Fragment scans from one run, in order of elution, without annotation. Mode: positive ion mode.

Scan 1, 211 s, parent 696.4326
-----
221.1343;1.00
287.0535;0.51
223.1515;0.46
554.1428;0.42
303.1807;0.39
208.0957;0.37
682.4320;0.36
431.2187;0.35
372.1786;0.34
534.1143;0.34
177.1149;0.33
573.0794;0.33
271.1142;0.32
337.1648;0.32
609.2423;0.32
250.0612;0.31
237.1596;0.31
219.1207;0.30
454.1704;0.30
505.1959;0.30
387.2327;0.30
510.2600;0.30
217.1572;0.30
317.0868;0.30
334.1461;0.30
384.1393;0.29
378.0750;0.29
185.0167;0.29
-----

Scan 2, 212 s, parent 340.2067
-----
263.0819;1.00
247.1282;0.99
174.1098;0.91
186.0176;0.81
338.1823;0.81
220.0447;0.78
248.0544;0.70
176.0790;0.67
226.0646;0.67
167.1063;0.65
239.0920;0.63
340.2104;0.61
175.0396;0.60
320.0906;0.57
247.1624;0.56
179.0718;0.56
218.0827;0.56
219.1014;0.55
225.1146;0.54
237.1755;0.54
289.0541;0.54
296.1430;0.54
275.0837;0.51
271.0730;0.50
338.1283;0.50
307.1628;0.50
201.0612;0.44
223.0211;0.44
-----

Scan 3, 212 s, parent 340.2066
-----
338.1599;1.00
178.0694;0.96
338.2216;0.93
207.1418;0.89
197.0677;0.82
252.0581;0.81
243.0904;0.79
263.0816;0.79
284.1545;0.79
279.0875;0.78
251.0512;0.76
250.0390;0.75
308.0507;0.73
185.1302;0.72
248.0869;0.71
295.1347;0.71
231.1389;0.71
214.9276;0.70
306.9660;0.67
224.0634;0.67
227.0568;0.67
292.0788;0.67
178.1367;0.63
309.0245;0.63
215.1068;0.63
214.1151;0.62
173.1306;0.61
288.1722;0.61
-----

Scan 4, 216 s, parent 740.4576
-----
498.6553;1.00
366.1908;0.77
204.0887;0.76
256.1016;0.75
413.2132;0.75
350.1632;0.73
452.2028;0.70
221.1390;0.68
591.1637;0.68
738.3934;0.66
513.2712;0.65
200.0327;0.65
466.2475;0.63
318.1729;0.63
561.1759;0.63
591.3110;0.63
467.2324;0.61
530.9988;0.61
454.1328;0.60
355.0354;0.60
505.9942;0.60
577.1310;0.59
326.2076;0.58
422.0765;0.58
179.1224;0.57
295.1461;0.57
477.1857;0.57
479.0896;0.57
-----

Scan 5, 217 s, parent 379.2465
-----
183.1515;1.00
249.1104;0.84
285.1101;0.77
249.0755;0.76
359.1750;0.73
303.0712;0.72
197.0814;0.63
183.1702;0.61
209.0979;0.60
271.1669;0.59
377.1578;0.56
227.1067;0.56
207.0540;0.55
244.0831;0.54
345.1058;0.54
253.1760;0.52
213.0865;0.52
335.2003;0.51
343.1934;0.51
290.1679;0.50
308.1682;0.50
250.0734;0.49
267.1140;0.49
321.0291;0.49
206.0479;0.48
178.0495;0.47
377.2558;0.47
205.1288;0.47
-----

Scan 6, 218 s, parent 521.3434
-----
187.1478;1.00
449.3040;0.93
199.1524;0.67
342.2056;0.64
225.0876;0.62
205.1528;0.61
203.1392;0.60
421.3063;0.60
217.1547;0.59
329.0621;0.59
185.1322;0.58
173.1366;0.52
201.1633;0.48
206.1590;0.46
209.1295;0.46
311.1219;0.43
355.0833;0.43
197.1281;0.42
209.1540;0.42
191.1409;0.40
231.1365;0.38
363.0811;0.36
211.1476;0.36
285.1481;0.36
221.1602;0.34
401.2435;0.33
183.1208;0.33
472.2435;0.33
-----

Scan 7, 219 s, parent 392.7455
-----
268.0591;1.00
391.2013;0.96
319.2268;0.75
254.0956;0.72
209.0424;0.70
307.2250;0.67
241.1613;0.64
271.1363;0.61
179.1154;0.60
271.0830;0.60
193.1531;0.60
197.1477;0.60
303.0715;0.60
348.0322;0.60
198.1355;0.59
257.0988;0.59
317.0616;0.59
292.0138;0.58
332.0290;0.58
332.0720;0.58
253.0404;0.57
328.0603;0.57
234.0733;0.56
294.0584;0.56
346.1700;0.56
289.0392;0.53
208.0883;0.52
327.1248;0.52
-----

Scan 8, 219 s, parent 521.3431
-----
329.0644;1.00
199.1468;0.47
187.1517;0.44
203.1395;0.39
467.3164;0.33
342.2054;0.28
437.3062;0.28
189.1645;0.28
201.1656;0.26
472.7524;0.25
205.1594;0.24
247.1356;0.24
183.1105;0.24
213.1637;0.22
229.1559;0.22
321.2129;0.22
404.3002;0.22
403.2956;0.21
225.0901;0.20
391.2577;0.19
215.1449;0.18
243.1015;0.17
190.1668;0.17
263.1793;0.17
201.1290;0.16
458.2254;0.16
203.1799;0.16
429.2706;0.15
-----

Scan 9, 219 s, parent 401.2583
-----
381.1898;1.00
213.1149;0.80
314.0893;0.78
179.1192;0.60
391.2025;0.59
219.1773;0.58
254.0944;0.58
247.1453;0.57
382.1518;0.57
207.0282;0.56
342.1209;0.56
218.0939;0.52
291.1076;0.52
390.1339;0.52
211.1495;0.51
238.0166;0.51
385.1955;0.51
182.0588;0.51
283.0210;0.51
311.0944;0.49
193.1638;0.49
194.0975;0.49
249.1208;0.48
279.1165;0.48
201.1665;0.47
303.1156;0.47
255.0328;0.46
292.0774;0.46
-----

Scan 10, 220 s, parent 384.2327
-----
205.1309;1.00
183.1480;0.61
178.1242;0.16
181.0548;0.13
184.1526;0.11
367.1630;0.08
329.1997;0.08
382.2103;0.08
257.0615;0.08
185.1562;0.06
365.0907;0.06
219.0804;0.06
283.1377;0.06
365.2202;0.05
207.9828;0.05
274.2245;0.05
179.0900;0.05
203.1148;0.05
191.1546;0.05
321.0253;0.05
211.0226;0.05
333.1310;0.05
221.0340;0.05
230.0782;0.05
297.0854;0.05
337.0522;0.05
237.1029;0.05
357.1269;0.05
-----

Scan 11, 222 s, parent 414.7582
-----
413.2473;1.00
225.0613;0.18
221.0947;0.14
394.2266;0.14
298.1154;0.12
398.2689;0.11
215.1428;0.11
292.1266;0.11
295.1594;0.11
383.0850;0.10
319.0206;0.10
201.0745;0.10
297.1848;0.09
364.0740;0.09
208.0962;0.09
257.1844;0.09
310.1193;0.09
334.0578;0.09
189.0875;0.09
288.0166;0.09
225.1933;0.09
264.0804;0.09
294.0739;0.08
218.0527;0.08
326.1896;0.08
300.1189;0.08
305.0332;0.08
267.1223;0.08
-----

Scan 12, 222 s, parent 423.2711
-----
421.1901;1.00
421.2589;0.93
283.1427;0.83
329.1059;0.81
408.2036;0.73
375.2165;0.71
288.1169;0.70
273.1907;0.60
286.9690;0.59
250.0232;0.58
225.0914;0.57
364.9973;0.57
356.1135;0.56
287.0582;0.55
294.0343;0.55
214.1140;0.54
247.1236;0.54
267.1050;0.54
327.2182;0.54
373.2566;0.54
210.0944;0.52
180.1075;0.52
228.1317;0.51
288.0817;0.51
193.0840;0.51
205.1298;0.50
222.0406;0.50
190.0756;0.50
-----

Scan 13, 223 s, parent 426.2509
-----
317.1205;1.00
329.1094;0.72
424.2814;0.70
373.1294;0.66
213.0903;0.61
364.1038;0.60
377.1292;0.59
393.0549;0.57
412.2239;0.56
207.1213;0.55
401.1822;0.55
396.0312;0.54
339.1477;0.50
209.1159;0.48
253.1774;0.46
239.0985;0.45
395.0730;0.45
273.0348;0.44
252.1791;0.44
310.1087;0.44
393.1949;0.44
393.1674;0.43
283.0770;0.43
333.0958;0.42
235.0225;0.41
218.0994;0.41
240.1173;0.41
369.0254;0.41
-----

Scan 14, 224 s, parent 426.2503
-----
424.2819;1.00
351.1602;0.48
230.0896;0.41
403.2062;0.40
181.1383;0.39
394.2408;0.32
337.2016;0.31
273.2201;0.30
362.2002;0.30
391.1437;0.30
177.1171;0.29
287.1486;0.29
381.7115;0.28
282.1400;0.28
298.1051;0.27
394.1279;0.27
285.0726;0.27
364.1729;0.27
312.0943;0.26
366.0873;0.26
212.0745;0.26
271.1676;0.26
218.0859;0.26
233.1150;0.26
352.2006;0.26
308.1258;0.25
347.1588;0.25
389.1952;0.25
-----

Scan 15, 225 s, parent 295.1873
-----
295.1855;1.00
185.1373;0.18
183.0288;0.16
293.1701;0.16
247.0708;0.15
264.0503;0.14
176.0332;0.13
209.1152;0.12
179.0955;0.12
233.1912;0.11
236.0897;0.11
170.9247;0.11
252.0832;0.10
267.0089;0.10
214.0901;0.10
281.0749;0.10
173.1328;0.10
225.0953;0.10
275.0575;0.10
260.0392;0.09
280.0460;0.09
213.0850;0.09
223.1257;0.09
233.1104;0.09
248.0846;0.09
250.1243;0.09
207.1123;0.08
248.1520;0.08
-----

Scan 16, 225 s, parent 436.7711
-----
287.0512;1.00
288.0567;0.94
435.2239;0.48
191.1041;0.45
276.0446;0.44
289.0607;0.39
330.0265;0.38
349.0981;0.36
390.0364;0.36
193.0466;0.35
374.1385;0.35
195.0754;0.35
279.0594;0.35
271.0629;0.34
233.1569;0.34
358.1912;0.33
185.1304;0.33
283.2055;0.33
321.0949;0.31
199.0392;0.31
260.1545;0.31
435.1980;0.30
349.2010;0.30
303.1946;0.30
315.0734;0.30
233.1827;0.29
216.0318;0.29
381.2105;0.29
-----

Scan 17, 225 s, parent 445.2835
-----
425.2231;1.00
443.2700;0.95
443.3208;0.94
301.1359;0.92
379.1406;0.92
221.1340;0.91
199.1196;0.90
218.0975;0.90
230.0398;0.89
306.1449;0.88
435.2105;0.87
285.2408;0.85
209.0979;0.85
317.1711;0.84
342.0320;0.82
321.0570;0.81
322.0843;0.79
377.2332;0.78
393.0403;0.78
418.1458;0.78
209.0682;0.77
365.0934;0.75
272.1586;0.75
194.0707;0.74
375.1913;0.74
320.0363;0.72
320.1946;0.72
397.1914;0.72
-----

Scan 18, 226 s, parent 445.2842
-----
183.1485;1.00
302.1393;0.71
256.0552;0.56
218.1013;0.54
425.2099;0.53
388.1806;0.52
334.1227;0.51
366.1986;0.51
187.1478;0.48
216.0621;0.48
442.2869;0.48
272.1725;0.47
260.0114;0.46
225.1524;0.46
382.1386;0.45
379.2245;0.44
381.6913;0.44
333.1595;0.43
401.1893;0.43
404.2355;0.42
243.1353;0.42
317.0929;0.41
256.1621;0.40
278.0682;0.40
298.1064;0.40
387.0900;0.40
194.0425;0.39
357.1620;0.39
-----

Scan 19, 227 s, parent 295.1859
-----
295.1870;1.00
293.1663;0.14
183.0299;0.12
266.1379;0.08
279.1487;0.08
265.1339;0.06
220.1684;0.05
265.0833;0.05
195.1197;0.04
165.0693;0.04
249.0761;0.04
233.1328;0.04
247.1340;0.04
237.0544;0.04
181.0695;0.04
216.0170;0.04
275.0627;0.04
207.1351;0.03
250.0672;0.03
228.0609;0.03
212.1541;0.03
287.0210;0.03
262.1018;0.03
250.0175;0.03
202.0197;0.03
202.1701;0.03
188.0612;0.03
261.1422;0.03
-----

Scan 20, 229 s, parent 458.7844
-----
457.2231;1.00
273.1851;0.92
406.1424;0.72
371.1957;0.71
360.0995;0.71
410.0370;0.70
397.1555;0.66
263.1466;0.66
177.1079;0.65
337.0966;0.64
442.1914;0.64
330.0091;0.62
361.0549;0.61
289.0974;0.61
209.0679;0.59
347.1618;0.59
205.1272;0.56
213.0317;0.56
401.2119;0.55
182.1049;0.54
340.1087;0.54
456.2559;0.54
240.1084;0.54
359.1369;0.54
221.1377;0.53
238.0764;0.53
275.0152;0.53
236.1202;0.51
-----

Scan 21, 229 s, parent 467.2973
-----
428.1762;1.00
222.1121;0.86
177.1161;0.76
283.1678;0.72
310.2096;0.70
185.1341;0.69
448.2633;0.66
296.1229;0.65
298.1348;0.64
225.0685;0.64
282.1310;0.59
283.0750;0.59
231.1368;0.58
225.0042;0.57
355.0709;0.57
376.2130;0.57
467.3040;0.57
218.1169;0.56
239.1652;0.56
446.3394;0.55
302.0643;0.53
387.1381;0.53
176.1068;0.53
175.9692;0.52
360.0974;0.52
196.1377;0.51
205.0893;0.51
319.0888;0.51
-----

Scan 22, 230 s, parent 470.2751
-----
312.0846;1.00
255.1859;0.95
447.2310;0.74
468.3166;0.71
217.0330;0.69
288.0903;0.68
331.1302;0.67
348.1636;0.67
259.1901;0.65
300.0014;0.63
199.1236;0.60
247.1784;0.60
408.0906;0.59
242.0554;0.56
397.2343;0.56
232.0164;0.55
311.0439;0.55
433.0501;0.55
237.1164;0.55
279.1052;0.55
320.2384;0.53
415.2891;0.53
216.0755;0.52
409.1796;0.52
205.0866;0.51
219.0828;0.51
449.2882;0.51
267.1326;0.50
-----

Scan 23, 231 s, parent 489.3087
-----
287.0512;1.00
255.1367;0.32
263.1318;0.29
175.1141;0.26
255.0918;0.22
403.0872;0.21
225.0924;0.20
199.1015;0.20
324.2048;0.20
404.2969;0.20
316.0773;0.20
177.0222;0.19
267.1583;0.19
386.2668;0.19
477.1141;0.19
218.0928;0.19
255.1141;0.18
236.0511;0.18
388.0561;0.18
284.1308;0.18
334.1318;0.18
287.0972;0.17
304.1341;0.17
239.1470;0.17
379.1074;0.17
365.3116;0.17
393.1006;0.17
399.2170;0.17
-----

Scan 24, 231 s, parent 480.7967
-----
208.0960;1.00
478.3148;0.83
479.2475;0.80
197.1327;0.70
419.2535;0.49
241.1306;0.40
261.1786;0.40
345.7658;0.40
343.1250;0.40
420.2224;0.39
286.0369;0.39
263.1314;0.38
379.1804;0.38
259.0435;0.37
345.1617;0.37
410.2765;0.37
478.2618;0.36
190.0453;0.34
295.7992;0.34
417.2209;0.34
325.1369;0.34
228.1354;0.33
307.1949;0.33
478.2263;0.33
392.0551;0.33
183.0283;0.32
192.1089;0.32
241.1083;0.32
-----

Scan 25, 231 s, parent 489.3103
-----
177.1092;1.00
287.0580;0.93
201.1085;0.66
451.2897;0.66
175.0933;0.50
420.2596;0.50
203.1477;0.50
487.2299;0.49
347.1218;0.48
377.0031;0.44
395.3098;0.44
221.0374;0.43
275.1192;0.43
474.2738;0.43
213.1560;0.43
412.2489;0.43
227.1772;0.41
305.0507;0.41
394.2008;0.41
219.0339;0.40
232.0203;0.40
264.1354;0.40
460.0891;0.40
468.1847;0.40
334.2161;0.39
359.1423;0.39
400.0958;0.39
471.2999;0.39
-----

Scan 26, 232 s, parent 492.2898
-----
492.2945;1.00
261.1227;0.26
287.0558;0.25
349.1833;0.24
188.1049;0.24
474.2711;0.23
331.0747;0.23
380.7000;0.19
321.1852;0.18
185.0434;0.17
208.0826;0.17
284.1724;0.17
413.2706;0.16
444.1263;0.16
359.0799;0.16
280.0831;0.16
413.1269;0.16
194.1182;0.15
292.1375;0.15
274.1931;0.15
293.1316;0.14
393.1477;0.14
273.9855;0.14
316.1682;0.14
309.1841;0.13
331.1906;0.13
421.1329;0.13
-----

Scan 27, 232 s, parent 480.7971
-----
177.1143;1.00
479.2583;0.75
462.2906;0.74
289.0804;0.63
231.1624;0.60
343.1291;0.55
283.1668;0.52
264.1349;0.50
191.1024;0.49
352.1505;0.49
436.2177;0.49
221.1371;0.49
383.2126;0.48
328.0755;0.47
426.2586;0.47
233.0647;0.47
370.1001;0.47
225.1557;0.46
447.0492;0.46
327.0431;0.46
351.2210;0.45
391.1896;0.45
223.1087;0.45
443.1604;0.44
315.1676;0.44
191.0247;0.44
369.0558;0.43
462.1427;0.43
-----

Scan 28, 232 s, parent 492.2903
-----
492.2934;1.00
287.0491;0.66
331.0833;0.55
391.1903;0.42
398.0160;0.40
211.1158;0.35
309.1413;0.34
284.1689;0.34
464.2438;0.33
362.2021;0.32
200.1214;0.31
282.1531;0.30
365.0683;0.29
372.1591;0.29
479.2422;0.29
419.2173;0.29
490.2682;0.28
383.1669;0.27
231.1700;0.27
441.3047;0.27
410.2051;0.27
203.0984;0.26
280.0771;0.26
357.1474;0.26
359.1849;0.26
229.1311;0.26
303.1578;0.26
404.1907;0.26
-----

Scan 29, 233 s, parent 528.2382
-----
528.2391;1.00
250.0735;0.16
398.1704;0.14
321.1511;0.12
206.0818;0.09
353.2417;0.08
526.2595;0.08
234.1475;0.08
222.0825;0.07
384.1832;0.07
525.2927;0.07
526.3510;0.06
213.0868;0.06
256.1199;0.06
298.0492;0.06
513.3033;0.06
257.1012;0.06
284.1108;0.06
249.1302;0.06
345.0788;0.06
255.1218;0.06
304.1623;0.06
299.1342;0.06
447.2202;0.06
198.1171;0.06
202.0747;0.06
337.0374;0.06
252.1412;0.05
-----

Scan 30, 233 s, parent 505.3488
-----
228.0987;1.00
173.1315;0.52
503.3504;0.44
201.1639;0.42
217.1218;0.37
189.1590;0.33
193.1157;0.33
265.1625;0.31
297.1847;0.30
502.3566;0.30
254.0978;0.24
319.2435;0.24
337.2540;0.24
487.2387;0.24
209.0799;0.23
283.1725;0.23
180.1019;0.23
308.2014;0.22
393.2394;0.22
205.0706;0.22
199.1457;0.21
206.1099;0.21
313.1439;0.21
257.0556;0.20
351.1178;0.20
474.0521;0.20
272.0443;0.19
284.1637;0.19
-----

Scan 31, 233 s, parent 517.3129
-----
317.0660;1.00
257.1554;0.85
313.1462;0.61
302.1869;0.59
243.1362;0.58
247.1237;0.55
297.2198;0.55
284.1850;0.53
441.1121;0.51
295.1630;0.50
197.1319;0.49
253.1561;0.49
199.1486;0.49
293.1595;0.47
226.1370;0.43
269.1846;0.42
338.1609;0.42
234.1129;0.41
445.2553;0.41
289.1399;0.40
227.0702;0.39
224.1772;0.39
515.2827;0.39
301.1346;0.38
433.2551;0.38
381.3098;0.38
369.1697;0.37
224.1447;0.36
-----

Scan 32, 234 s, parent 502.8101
-----
228.0979;1.00
319.1600;0.31
282.1369;0.30
501.2694;0.29
173.1308;0.29
467.2819;0.29
199.1488;0.24
189.1291;0.22
439.2684;0.22
487.2951;0.22
372.2049;0.20
177.1198;0.20
395.2596;0.19
415.2608;0.19
279.1731;0.19
303.2010;0.19
501.2244;0.19
257.1441;0.19
381.2022;0.19
347.1630;0.18
298.1867;0.18
327.1656;0.18
350.1127;0.17
360.0762;0.17
188.1524;0.17
436.2888;0.17
274.1139;0.16
412.0285;0.16
-----

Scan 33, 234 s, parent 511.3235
-----
509.2864;1.00
229.1508;0.85
221.1352;0.69
347.1601;0.57
372.2310;0.57
283.0740;0.53
391.0324;0.48
210.1191;0.47
263.1322;0.47
444.1609;0.46
285.1190;0.45
459.2274;0.44
308.0319;0.43
314.1359;0.43
293.1143;0.43
494.1148;0.43
245.0746;0.42
458.0612;0.42
474.3199;0.42
387.0917;0.41
490.0862;0.41
230.1357;0.41
276.1026;0.41
200.1193;0.40
251.0235;0.40
442.4845;0.40
192.1394;0.39
393.2072;0.39
-----

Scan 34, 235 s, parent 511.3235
-----
509.2663;1.00
279.1486;0.68
331.1812;0.68
226.0667;0.61
214.0082;0.59
477.1800;0.55
295.1674;0.51
335.2390;0.51
353.2403;0.49
198.9901;0.48
287.2034;0.48
321.1238;0.45
278.1082;0.44
356.1140;0.44
326.2213;0.43
261.1400;0.43
293.0735;0.43
356.0515;0.41
459.2708;0.41
420.4553;0.39
491.2642;0.39
461.1753;0.39
283.1721;0.38
202.1727;0.38
323.1688;0.37
230.1184;0.36
344.1218;0.36
195.1050;0.35
-----

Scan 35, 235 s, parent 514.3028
-----
217.1015;1.00
512.2865;0.87
177.1098;0.81
341.0920;0.66
302.1943;0.60
481.2558;0.58
416.7113;0.58
264.1388;0.57
453.2558;0.57
499.2994;0.54
249.1224;0.53
303.1958;0.52
350.2249;0.50
480.0665;0.50
322.1238;0.49
188.0963;0.48
228.1270;0.47
267.2038;0.47
354.1680;0.46
397.2299;0.46
238.0348;0.45
242.0028;0.45
346.3932;0.45
306.1469;0.45
353.2315;0.45
355.1856;0.45
197.0474;0.44
308.1587;0.44
-----

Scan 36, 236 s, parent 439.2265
-----
439.2281;1.00
369.1897;0.11
203.0527;0.10
259.1708;0.07
257.1274;0.06
223.1460;0.05
313.0953;0.05
213.1175;0.05
417.0432;0.05
278.0128;0.05
370.1866;0.04
375.2648;0.04
437.2121;0.04
209.0139;0.04
246.0358;0.04
203.1123;0.04
395.0704;0.04
197.0666;0.04
301.1797;0.04
251.0944;0.04
296.0591;0.04
178.0572;0.04
292.0739;0.04
247.1126;0.04
323.1213;0.04
367.2498;0.04
243.0920;0.04
419.2094;0.04
-----

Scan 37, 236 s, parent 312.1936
-----
213.0896;1.00
214.0935;0.17
185.0954;0.11
195.0785;0.08
198.0656;0.04
-----

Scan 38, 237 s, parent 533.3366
-----
312.1917;1.00
213.0892;0.89
531.2772;0.38
313.1999;0.27
185.1012;0.26
309.1811;0.22
516.3474;0.22
177.1114;0.21
205.1217;0.21
229.1285;0.21
301.1040;0.21
516.2623;0.20
287.0859;0.19
271.1284;0.18
451.2869;0.17
340.0707;0.16
347.2157;0.16
517.2548;0.15
461.2694;0.15
282.9939;0.15
473.1210;0.15
221.1361;0.15
453.2940;0.15
469.2898;0.15
470.2876;0.14
383.1101;0.14
389.2469;0.14
390.0304;0.14
-----

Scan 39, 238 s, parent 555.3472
-----
342.1642;1.00
213.0912;0.93
295.1550;0.92
312.1974;0.90
280.2219;0.82
347.1278;0.82
235.1315;0.76
479.2434;0.68
518.0594;0.67
265.1557;0.66
249.1486;0.65
313.2070;0.65
183.1148;0.62
349.1834;0.62
525.3215;0.62
553.3320;0.62
482.1505;0.61
323.1113;0.60
422.1887;0.59
185.1361;0.58
441.2751;0.58
400.2562;0.58
438.1055;0.58
519.0997;0.58
521.3622;0.57
392.0848;0.57
286.0751;0.56
506.1427;0.56
-----

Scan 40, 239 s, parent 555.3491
-----
553.3350;1.00
221.1378;0.83
196.0228;0.81
305.0975;0.79
395.1168;0.77
312.1932;0.73
525.2814;0.71
553.2797;0.67
323.1066;0.64
401.1964;0.56
327.1999;0.52
353.2248;0.50
257.0454;0.49
264.0533;0.47
417.2888;0.47
168.1073;0.46
292.1002;0.46
510.7540;0.46
308.1836;0.46
199.1280;0.45
430.9492;0.45
267.1511;0.44
438.2256;0.44
331.0311;0.43
391.1046;0.42
299.2019;0.42
316.1158;0.42
474.2284;0.42
-----

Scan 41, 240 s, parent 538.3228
-----
538.3210;1.00
535.2645;0.92
323.1154;0.79
359.1354;0.66
192.1010;0.64
429.1996;0.64
175.1025;0.56
241.0418;0.56
328.2633;0.56
506.1714;0.55
522.3394;0.55
293.1660;0.54
325.1732;0.53
519.2589;0.53
278.1396;0.51
401.2039;0.51
536.3135;0.50
203.0663;0.48
189.0888;0.47
222.0982;0.47
422.2251;0.47
241.1121;0.43
449.2692;0.43
287.1914;0.43
428.2079;0.43
492.2225;0.43
520.2021;0.42
254.0958;0.41
-----

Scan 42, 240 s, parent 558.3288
-----
283.1669;1.00
365.1364;0.87
406.1810;0.67
539.2522;0.61
556.2620;0.61
530.2079;0.61
285.0839;0.60
484.3258;0.60
449.2619;0.58
266.0978;0.57
279.0618;0.56
397.2641;0.55
343.1300;0.54
204.0626;0.54
360.1728;0.54
525.1151;0.53
479.2355;0.53
225.1599;0.51
167.0695;0.50
180.0291;0.50
489.2631;0.49
229.1534;0.49
177.1079;0.48
250.0771;0.48
487.2762;0.48
290.0211;0.48
281.0569;0.47
489.0249;0.47
-----

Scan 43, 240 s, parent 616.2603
-----
454.2293;1.00
292.1985;0.26
204.0989;0.23
455.2318;0.17
275.1712;0.15
436.2350;0.14
308.1908;0.13
482.2567;0.11
293.2024;0.11
234.1115;0.09
456.2358;0.09
288.9968;0.07
462.1854;0.07
389.1630;0.07
220.0995;0.07
264.1398;0.07
613.4553;0.07
259.0986;0.06
300.0737;0.06
311.2403;0.06
260.1527;0.06
575.2601;0.06
325.1539;0.06
218.0794;0.06
318.1786;0.06
493.0702;0.06
485.2796;0.06
312.1917;0.06
-----

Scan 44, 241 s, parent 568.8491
-----
184.0730;1.00
177.1140;0.47
481.2574;0.29
452.2435;0.27
566.3033;0.26
550.3448;0.22
301.0990;0.21
205.1168;0.20
200.0636;0.20
534.3140;0.20
533.3125;0.20
240.1490;0.18
268.0885;0.18
295.1473;0.18
344.1538;0.18
298.0822;0.18
375.1230;0.18
236.1297;0.17
400.1941;0.17
209.1303;0.17
358.1470;0.17
297.1492;0.17
312.1487;0.17
473.3654;0.17
550.2785;0.16
301.0730;0.16
242.0799;0.16
447.7527;0.16
-----

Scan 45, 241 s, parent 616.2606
-----
454.2301;1.00
204.1018;0.38
308.1936;0.30
455.2329;0.27
292.1982;0.27
437.2265;0.11
205.1025;0.10
436.2133;0.10
309.2021;0.08
614.3619;0.07
613.3448;0.07
277.0915;0.07
227.0556;0.07
536.3143;0.05
287.0504;0.05
453.2001;0.05
304.1205;0.05
328.1763;0.04
312.1880;0.04
381.1167;0.04
260.1448;0.04
393.1460;0.04
216.1536;0.04
400.0899;0.04
514.2862;0.04
207.0997;0.04
405.2139;0.04
539.6241;0.04
-----

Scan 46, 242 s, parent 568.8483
-----
184.0731;1.00
566.2856;0.43
567.3065;0.43
567.2803;0.35
567.3480;0.34
177.1179;0.34
351.2180;0.31
326.0908;0.27
550.3376;0.26
197.0804;0.25
245.1216;0.24
412.2127;0.24
534.2992;0.23
329.0897;0.22
551.2562;0.20
221.1302;0.20
265.1088;0.20
281.1130;0.20
443.1662;0.20
211.0922;0.19
286.0337;0.19
539.2178;0.18
279.1562;0.18
491.2264;0.18
277.0866;0.18
473.1967;0.18
175.1010;0.17
452.2294;0.17
-----

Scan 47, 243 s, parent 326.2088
-----
213.0904;1.00
243.0562;0.59
214.0912;0.29
208.0999;0.14
236.1391;0.11
186.0996;0.10
211.0018;0.08
292.1938;0.08
195.0764;0.08
231.1507;0.08
212.0985;0.07
181.0757;0.07
169.0681;0.07
218.0128;0.06
211.0789;0.06
225.0824;0.06
185.0959;0.06
276.0613;0.05
227.0586;0.05
299.0375;0.05
299.1349;0.05
309.1179;0.05
236.0582;0.05
202.0376;0.05
310.2444;0.05
259.2329;0.05
217.0175;0.05
279.2063;0.05
-----

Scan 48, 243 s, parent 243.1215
-----
179.1058;1.00
179.1571;0.13
181.0661;0.13
175.0739;0.11
184.0851;0.11
198.1015;0.11
182.0694;0.10
197.1015;0.10
212.0680;0.09
224.1168;0.09
210.1140;0.09
195.0865;0.08
241.0445;0.07
177.0860;0.07
-----

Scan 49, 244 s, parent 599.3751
-----
177.1114;1.00
289.0554;0.79
597.3229;0.61
358.1664;0.60
596.3496;0.59
390.1320;0.50
187.1131;0.46
265.0989;0.44
565.3190;0.44
221.1385;0.43
397.2497;0.43
341.1091;0.42
331.1325;0.42
273.0883;0.40
406.1627;0.39
357.1323;0.37
359.0979;0.37
283.1783;0.35
597.2477;0.34
224.1226;0.34
239.1630;0.33
295.1888;0.33
327.1876;0.33
500.3279;0.32
305.1456;0.32
329.0728;0.32
239.1464;0.32
337.0382;0.32
-----

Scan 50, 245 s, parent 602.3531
-----
361.1564;1.00
177.1124;0.82
600.2987;0.64
600.3784;0.51
309.1305;0.44
201.1126;0.42
201.1639;0.42
185.1142;0.40
599.3994;0.40
548.1410;0.39
339.3445;0.36
415.1135;0.36
454.2494;0.36
395.2189;0.35
164.0287;0.34
359.1801;0.34
422.2099;0.34
329.0938;0.34
360.1253;0.34
245.0499;0.33
335.0570;0.33
459.1198;0.33
249.1712;0.33
287.1464;0.33
307.0680;0.33
311.0991;0.33
357.0776;0.32
510.4936;0.32
-----

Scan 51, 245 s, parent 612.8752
-----
287.0531;1.00
331.0728;0.31
270.1105;0.28
610.2379;0.25
263.1405;0.25
444.1144;0.24
321.0968;0.23
454.2328;0.23
242.0724;0.21
300.1353;0.21
208.0935;0.20
523.2510;0.20
610.1397;0.20
228.1263;0.20
369.1130;0.19
221.1376;0.19
253.1604;0.19
426.1608;0.19
354.2474;0.19
451.0641;0.18
265.1107;0.18
611.3459;0.18
590.2885;0.18
609.2983;0.18
394.1761;0.17
422.1550;0.17
458.1657;0.17
472.1603;0.17
-----

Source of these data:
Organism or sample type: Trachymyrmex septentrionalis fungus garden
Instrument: maXis
Study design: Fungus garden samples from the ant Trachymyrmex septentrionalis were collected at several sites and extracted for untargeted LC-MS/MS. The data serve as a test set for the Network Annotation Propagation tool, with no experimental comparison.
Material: fungus garden
Method: C18 reversed phase, ESI, maXis Q-TOF
Extract: dichloromethane/methanol
Dataset: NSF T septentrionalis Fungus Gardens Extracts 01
